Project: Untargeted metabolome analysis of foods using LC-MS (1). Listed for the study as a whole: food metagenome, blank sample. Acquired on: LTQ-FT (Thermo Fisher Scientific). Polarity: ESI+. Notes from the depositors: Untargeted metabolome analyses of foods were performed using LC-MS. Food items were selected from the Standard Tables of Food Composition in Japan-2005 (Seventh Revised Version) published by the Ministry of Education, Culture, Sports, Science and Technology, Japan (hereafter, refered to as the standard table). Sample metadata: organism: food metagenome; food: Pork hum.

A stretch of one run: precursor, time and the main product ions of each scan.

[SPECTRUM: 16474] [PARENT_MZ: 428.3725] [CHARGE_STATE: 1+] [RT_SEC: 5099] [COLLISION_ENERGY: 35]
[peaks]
369.291 = 10000
370.371 = 4580
267.107 = 3103
268.132 = 979
249.101 = 418
285.235 = 298
250.129 = 254

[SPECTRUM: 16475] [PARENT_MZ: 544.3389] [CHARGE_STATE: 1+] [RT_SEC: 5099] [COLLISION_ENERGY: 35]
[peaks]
526.472 = 10000
184.055 = 6099

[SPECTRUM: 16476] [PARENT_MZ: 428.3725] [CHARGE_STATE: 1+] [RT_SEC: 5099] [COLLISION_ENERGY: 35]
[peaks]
370.307 = 10000
371.361 = 2930
268.111 = 2544
369.372 = 1696
267.244 = 1528
269.185 = 463
250.136 = 280
144.141 = 206

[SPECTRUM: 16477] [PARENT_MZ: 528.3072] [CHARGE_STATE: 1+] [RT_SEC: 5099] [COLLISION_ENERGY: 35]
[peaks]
511.226 = 10000
388.472 = 5132
510.197 = 4211
387.382 = 1656
314.360 = 556
442.948 = 375
486.438 = 316
356.423 = 271
468.336 = 264
491.171 = 252
363.123 = 251
166.822 = 229
430.517 = 208

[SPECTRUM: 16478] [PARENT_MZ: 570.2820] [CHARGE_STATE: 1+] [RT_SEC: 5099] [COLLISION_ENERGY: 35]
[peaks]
552.154 = 10000
385.301 = 1560
293.349 = 779
552.832 = 478
525.455 = 388
452.917 = 278
495.886 = 271
465.439 = 259
524.626 = 257
534.152 = 251
510.295 = 246
398.200 = 238
515.543 = 233

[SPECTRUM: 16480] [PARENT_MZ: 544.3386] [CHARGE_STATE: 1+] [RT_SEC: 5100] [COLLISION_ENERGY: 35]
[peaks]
526.390 = 10000
184.048 = 5996

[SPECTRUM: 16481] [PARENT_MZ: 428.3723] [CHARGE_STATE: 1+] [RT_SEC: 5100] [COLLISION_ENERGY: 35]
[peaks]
370.357 = 10000
268.091 = 3228
371.372 = 2378
267.071 = 941
286.311 = 458
269.195 = 396
285.331 = 215

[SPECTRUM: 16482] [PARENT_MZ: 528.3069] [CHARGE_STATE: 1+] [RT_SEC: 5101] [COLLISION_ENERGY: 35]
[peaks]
511.199 = 10000
510.300 = 9453
388.358 = 5840
387.332 = 5166
468.174 = 765
313.295 = 749
467.355 = 698
468.797 = 662
335.894 = 568
295.147 = 542
296.189 = 469
178.012 = 466
490.946 = 408
229.157 = 391
369.306 = 313
475.043 = 251
261.111 = 219

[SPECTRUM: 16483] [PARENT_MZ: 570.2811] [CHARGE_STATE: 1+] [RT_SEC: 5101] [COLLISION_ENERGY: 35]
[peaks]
552.147 = 10000
385.459 = 3279
311.110 = 873
293.206 = 818
372.076 = 775
398.485 = 729
560.512 = 659
534.351 = 500
511.441 = 435
200.951 = 322
303.081 = 281
437.424 = 279
302.120 = 270
383.225 = 260
525.501 = 247
340.334 = 218
463.680 = 210
483.535 = 206

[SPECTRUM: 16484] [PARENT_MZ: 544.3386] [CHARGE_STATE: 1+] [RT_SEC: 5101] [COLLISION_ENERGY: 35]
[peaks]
528.459 = 10000
527.369 = 9331
184.031 = 4316
185.102 = 2213
529.303 = 1643
186.017 = 1071
386.420 = 977
346.227 = 712
416.160 = 681
195.201 = 588
486.531 = 471
478.010 = 471
361.250 = 451
165.936 = 264

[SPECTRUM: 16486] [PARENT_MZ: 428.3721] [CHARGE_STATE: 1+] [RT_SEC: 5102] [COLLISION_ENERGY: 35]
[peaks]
370.261 = 10000
371.229 = 2529
268.117 = 2196
369.278 = 1578
267.187 = 1321
269.104 = 500
250.246 = 423

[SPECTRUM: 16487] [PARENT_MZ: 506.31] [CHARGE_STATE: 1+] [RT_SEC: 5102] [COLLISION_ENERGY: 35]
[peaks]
488.254 = 10000
487.490 = 4407
460.434 = 1840
271.735 = 1514
435.906 = 1252
408.706 = 1099
364.386 = 720

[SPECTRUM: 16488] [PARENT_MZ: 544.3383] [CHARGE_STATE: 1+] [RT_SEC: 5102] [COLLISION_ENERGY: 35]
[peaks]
527.372 = 10000
528.528 = 8779
184.022 = 4741
479.116 = 828
203.188 = 598

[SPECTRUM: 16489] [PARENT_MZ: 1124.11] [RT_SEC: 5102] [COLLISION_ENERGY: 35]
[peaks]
1105.554 = 10000

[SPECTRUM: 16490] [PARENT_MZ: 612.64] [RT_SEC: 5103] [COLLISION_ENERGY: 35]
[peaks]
576.508 = 10000
594.489 = 8867
587.850 = 7979
459.871 = 7041
558.231 = 5327
410.313 = 3535
409.671 = 3313
383.187 = 2742
309.109 = 2122
281.248 = 1357
544.209 = 1208

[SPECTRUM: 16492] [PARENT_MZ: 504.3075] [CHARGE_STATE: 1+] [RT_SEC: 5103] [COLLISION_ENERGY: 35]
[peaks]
486.206 = 10000
363.381 = 5615
289.296 = 518
443.329 = 350
271.319 = 313

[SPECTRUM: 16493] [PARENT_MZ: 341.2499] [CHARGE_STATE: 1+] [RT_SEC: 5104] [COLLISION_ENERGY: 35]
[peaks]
323.356 = 10000
247.273 = 962
231.187 = 464
305.257 = 408
135.056 = 380
120.949 = 338
143.135 = 316

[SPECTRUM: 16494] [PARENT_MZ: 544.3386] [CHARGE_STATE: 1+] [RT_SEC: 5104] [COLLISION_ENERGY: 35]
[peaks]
527.413 = 10000
184.023 = 8018
528.481 = 3428
185.012 = 891
364.332 = 465
454.672 = 465
440.158 = 423
186.032 = 416
529.475 = 408
370.923 = 369
505.992 = 369
497.425 = 262
509.914 = 259

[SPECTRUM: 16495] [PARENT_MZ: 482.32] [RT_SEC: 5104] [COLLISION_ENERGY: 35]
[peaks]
184.110 = 10000
463.672 = 7334
283.091 = 4961
436.322 = 3860
439.227 = 3262
465.496 = 3113
434.364 = 2454
422.510 = 2178
408.083 = 2004
437.077 = 1383
446.429 = 1189
451.784 = 1178
321.076 = 1049
425.479 = 1027
468.526 = 886
277.848 = 816
281.245 = 779
351.414 = 715
440.906 = 701
342.425 = 687
232.912 = 538
382.693 = 531
298.038 = 504
315.075 = 462

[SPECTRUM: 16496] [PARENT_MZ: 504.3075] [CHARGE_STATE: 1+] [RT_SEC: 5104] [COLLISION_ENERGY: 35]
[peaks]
488.254 = 10000
365.302 = 3059
364.319 = 1414
363.240 = 1187
408.478 = 627
271.200 = 563
319.244 = 251
353.313 = 229

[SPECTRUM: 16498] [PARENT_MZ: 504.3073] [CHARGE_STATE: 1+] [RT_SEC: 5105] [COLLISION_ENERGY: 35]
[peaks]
486.238 = 10000
363.333 = 4614
443.217 = 568
289.267 = 338
271.283 = 292

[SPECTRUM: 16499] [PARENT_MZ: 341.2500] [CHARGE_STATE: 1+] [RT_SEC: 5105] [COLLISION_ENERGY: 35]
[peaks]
323.236 = 10000
135.082 = 474
247.197 = 474
231.051 = 428
299.207 = 276
168.841 = 257
245.176 = 238

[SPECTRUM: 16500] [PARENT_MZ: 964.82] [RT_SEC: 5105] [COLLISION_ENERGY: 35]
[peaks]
946.347 = 10000
928.491 = 5303
947.266 = 4878
891.341 = 4441
442.823 = 3049
658.394 = 2983
445.323 = 2712
918.365 = 2502
605.669 = 1859
677.456 = 1648
929.248 = 1473
489.007 = 624

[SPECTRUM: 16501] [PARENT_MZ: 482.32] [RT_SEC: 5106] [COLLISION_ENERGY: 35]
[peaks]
464.322 = 10000
351.860 = 2117
149.333 = 1138

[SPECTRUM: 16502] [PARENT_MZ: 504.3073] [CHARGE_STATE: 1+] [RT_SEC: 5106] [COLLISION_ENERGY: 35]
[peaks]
488.271 = 10000
365.385 = 4333
487.333 = 680
363.426 = 540
401.396 = 320
256.075 = 311
422.247 = 299
428.687 = 279
216.137 = 264
462.392 = 252
478.847 = 220
451.421 = 210

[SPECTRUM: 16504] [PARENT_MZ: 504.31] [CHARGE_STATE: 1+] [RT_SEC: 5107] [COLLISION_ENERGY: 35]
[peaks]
486.221 = 10000
363.320 = 5132
271.266 = 385
443.259 = 313
289.238 = 246

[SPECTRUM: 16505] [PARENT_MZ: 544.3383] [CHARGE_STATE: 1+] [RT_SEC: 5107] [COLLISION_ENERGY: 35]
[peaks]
526.394 = 10000
184.025 = 7241
527.414 = 4834
185.004 = 982

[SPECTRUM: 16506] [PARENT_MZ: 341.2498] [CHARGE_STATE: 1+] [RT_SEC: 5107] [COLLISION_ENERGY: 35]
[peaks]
323.248 = 10000
247.051 = 899
183.096 = 505
305.238 = 475
135.004 = 384
231.004 = 370
187.150 = 321
217.264 = 259

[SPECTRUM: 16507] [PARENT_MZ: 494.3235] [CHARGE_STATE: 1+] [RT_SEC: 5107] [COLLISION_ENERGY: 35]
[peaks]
476.490 = 10000
184.019 = 1519
475.845 = 1028
452.976 = 547
433.218 = 216
477.796 = 206
471.686 = 204

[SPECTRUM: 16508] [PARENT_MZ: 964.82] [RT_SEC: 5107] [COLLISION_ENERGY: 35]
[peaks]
860.803 = 10000
